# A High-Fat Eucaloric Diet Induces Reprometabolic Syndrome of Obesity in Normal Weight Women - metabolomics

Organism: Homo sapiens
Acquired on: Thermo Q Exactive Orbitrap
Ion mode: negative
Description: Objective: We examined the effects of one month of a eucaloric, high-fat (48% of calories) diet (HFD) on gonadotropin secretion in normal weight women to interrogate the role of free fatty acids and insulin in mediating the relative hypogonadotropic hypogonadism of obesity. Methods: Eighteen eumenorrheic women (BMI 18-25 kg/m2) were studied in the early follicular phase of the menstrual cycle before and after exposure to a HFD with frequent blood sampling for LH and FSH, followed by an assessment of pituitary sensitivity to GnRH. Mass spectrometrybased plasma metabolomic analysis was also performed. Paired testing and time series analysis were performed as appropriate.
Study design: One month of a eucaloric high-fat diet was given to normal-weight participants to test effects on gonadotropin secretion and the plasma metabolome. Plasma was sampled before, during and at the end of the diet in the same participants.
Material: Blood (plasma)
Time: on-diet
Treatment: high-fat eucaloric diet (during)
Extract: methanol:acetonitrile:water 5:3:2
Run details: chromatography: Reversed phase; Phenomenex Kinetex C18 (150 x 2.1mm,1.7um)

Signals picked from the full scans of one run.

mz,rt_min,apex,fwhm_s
150.937,4.32,4.9e4,17
252.970,4.32,3.3e4,21
256.911,4.32,2.7e4,19
200.880,4.32,2.3e4,10
125.928,4.32,2.2e4,16
199.919,4.32,2.1e4,13
139.943,4.32,2.1e4,3
262.819,4.32,2.0e4,13
219.851,4.32,1.7e4,10
136.039,4.32,1.7e4,7
155.056,4.32,1.7e4,11
174.991,4.32,1.3e5,38
142.943,4.32,1.7e4,5
173.056,4.32,1.7e4,3
256.866,4.32,1.6e4,4
198.052,4.32,1.4e4,3
160.976,4.33,1.6e5,22
270.926,4.33,1.8e4,17
100.998,4.34,2.5e5,1
196.943,4.36,3.9e4,25
214.896,4.36,2.0e4,11
100.022,4.36,1.3e4,3
224.938,4.37,6.9e4,24
118.965,4.37,5.8e4,20
116.934,4.37,3.6e4,9
207.052,4.37,2.1e4,7
189.975,4.37,2.1e4,14
219.088,4.37,1.6e4,8
93.044,4.37,1.6e4,8
274.918,4.37,1.5e4,6
165.018,4.37,1.5e4,8
129.066,4.37,1.4e4,3
372.809,4.37,1.4e4,2
90.970,4.37,2.9e4,24
150.889,4.37,1.9e4,12
77.968,4.37,1.5e4,5
117.931,4.40,2.1e4,8
140.939,4.40,1.3e4,7
83.026,4.40,2.6e4,17
118.003,4.40,1.8e4,7
139.943,4.40,1.7e4,9
77.013,4.40,1.2e4,3
112.022,4.40,1.1e4,3
312.899,4.41,1.4e4,3
215.914,4.41,1.3e4,6
99.990,4.41,2.2e4,4
199.851,4.41,1.3e4,4
185.154,4.41,1.2e4,3
116.914,4.43,1.7e4,4
96.027,4.43,1.4e4,2
142.943,4.44,1.5e4,4
256.866,4.44,1.3e4,20
181.966,4.44,1.3e4,5
178.932,4.45,2.8e4,15
172.885,4.45,2.7e4,14
253.988,4.45,2.2e4,10
138.018,4.45,1.6e4,21
185.056,4.45,1.4e4,4
196.910,4.45,1.3e4,5
172.965,4.45,1.2e4,10
192.041,4.45,1.2e4,3
212.917,4.45,1.2e4,6
169.025,4.45,1.2e4,4
256.847,4.45,2.2e4,11
269.983,4.45,1.3e4,3
163.050,4.45,1.2e4,3
223.083,4.45,1.2e4,7
168.948,4.46,3.2e4,32
109.014,4.46,1.6e4,4
242.911,4.46,1.3e4,9
155.007,4.46,1.2e4,11
285.990,4.46,1.1e4,3
161.011,4.49,1.3e4,3
172.997,4.50,1.2e4,3
100.998,4.53,2.5e5,2
99.990,4.53,3.3e4,5
80.000,4.53,1.9e4,5
169.086,4.53,1.4e4,4
124.998,4.53,1.2e4,5
159.030,4.53,1.1e4,11
187.097,4.53,1.1e4,29
228.915,4.54,1.8e4,9
272.861,4.54,1.5e4,12
172.964,4.54,1.4e4,10
124.003,4.54,1.3e4,28
186.051,4.54,1.3e4,25
183.040,4.54,1.3e4,6
192.041,4.54,1.2e4,7
215.914,4.54,1.2e4,3
258.923,4.58,1.3e4,10
117.020,4.61,1.4e4,6
116.924,4.62,5.4e4,6
172.965,4.62,1.4e4,11
176.075,4.62,1.2e4,13
165.018,4.62,1.3e4,9
312.899,4.66,1.4e4,31
276.879,4.67,1.2e4,19
169.025,4.68,1.4e4,19
118.926,4.69,2.3e5,9
115.002,4.69,1.7e4,37
124.998,4.69,1.2e4,6
88.039,4.69,1.1e4,12
116.924,4.70,5.5e4,4
150.946,4.71,1.3e4,12
129.018,4.71,1.2e4,6
118.926,4.73,2.3e5,7
172.964,4.73,1.3e4,8
117.931,4.74,1.2e4,12
234.932,4.85,1.2e4,4
127.977,4.86,1.3e4,14
112.026,4.86,1.2e4,5
118.926,4.91,2.3e5,6
118.926,4.96,2.4e5,2
116.924,4.96,5.9e4,9
